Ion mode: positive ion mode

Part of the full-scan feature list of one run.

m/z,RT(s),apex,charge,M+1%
652.319,218,4.8e3,2,40
525.452,218,1.0e4,-,-
868.751,218,5.8e3,3,144
736.651,218,3.6e4,-,-
736.147,218,2.2e4,-,-
525.047,218,2.0e4,-,-
272.936,218,8.9e3,-,-
746.137,218,7.0e3,-,-
236.999,218,6.1e3,-,-
597.108,218,5.9e3,-,-
981.188,218,5.1e3,3,151
745.633,218,4.7e3,1,47
745.886,219,7.4e3,2,49
788.935,219,6.8e3,-,-
789.178,219,6.5e3,-,-
234.206,219,5.2e3,-,-
231.907,219,7.8e3,-,-
255.942,220,1.3e4,-,-
884.682,221,2.2e4,-,-
884.483,221,1.5e4,1,20
737.733,221,1.3e4,-,-
743.724,221,5.0e3,3,69
737.399,221,2.2e4,-,-
884.876,221,1.9e4,-,-
737.232,221,1.6e4,3,122
884.475,221,1.6e4,1,19
885.081,221,1.1e4,-,-
737.065,221,8.3e3,1,46
885.282,221,6.7e3,-,-
884.278,221,6.5e3,-,-
711.395,221,5.8e3,2,96
126.992,222,6.3e3,-,-
255.945,223,1.3e4,-,-
857.458,223,1.1e4,3,138
82.014,223,7.5e3,-,-
653.086,223,5.6e3,-,-
818.782,224,5.7e3,3,128
643.600,224,5.4e3,-,-
782.422,224,5.5e3,-,-
756.379,224,5.2e3,2,81
184.003,225,1.5e4,-,-
236.999,225,6.8e3,-,-
740.367,225,1.0e4,3,69
837.450,225,7.8e3,-,-
837.249,225,5.7e3,-,-
326.087,225,5.6e3,-,-
914.490,226,2.1e4,-,-
773.166,226,1.7e4,2,50
773.415,226,1.4e4,-,-
914.700,226,1.1e4,-,-
772.913,226,8.4e3,1,52
853.257,226,5.0e3,-,-
914.093,226,3.4e4,1,9
914.291,226,3.1e4,-,-
761.749,226,2.8e4,3,114
913.893,226,2.4e4,1,22
761.583,226,1.6e4,3,220
646.820,226,9.6e3,-,-
768.238,226,9.3e3,2,50
913.686,226,9.1e3,-,-
772.923,226,8.5e3,1,52
989.510,226,7.6e3,2,99
768.075,226,6.7e3,3,130
768.578,226,6.1e3,-,-
921.881,226,5.9e3,-,-
656.308,226,5.3e3,2,57
861.754,227,9.9e3,3,142
646.568,227,7.9e3,2,91
853.457,227,5.7e3,-,-
921.688,227,5.5e3,-,-
921.481,227,5.5e3,1,35
929.491,227,1.0e4,-,-
929.825,227,8.2e3,-,-
177.952,227,6.2e3,-,-
930.159,227,5.0e3,-,-
385.145,228,1.4e4,1,18
818.726,228,9.3e3,3,116
844.049,229,6.8e3,-,-
204.175,229,5.6e3,-,-
871.972,229,1.4e4,2,75
844.251,229,9.0e3,-,-
872.225,230,1.3e4,-,-
272.936,230,8.8e3,-,-
871.722,230,7.2e3,-,-
733.680,230,6.2e3,-,-
844.457,230,5.9e3,-,-
273.955,230,4.7e3,-,-
733.016,230,8.2e3,3,109
797.695,230,5.5e3,3,136
785.045,231,2.7e4,3,143
758.566,231,1.6e4,-,-
598.778,231,9.7e3,2,41
598.523,231,8.3e3,2,98
361.202,231,7.3e3,-,-
255.945,231,1.5e4,-,-
866.866,231,8.2e3,-,-
648.848,232,1.7e4,-,-
778.419,232,1.5e4,-,-
648.680,232,1.4e4,3,102
778.214,232,1.1e4,1,20
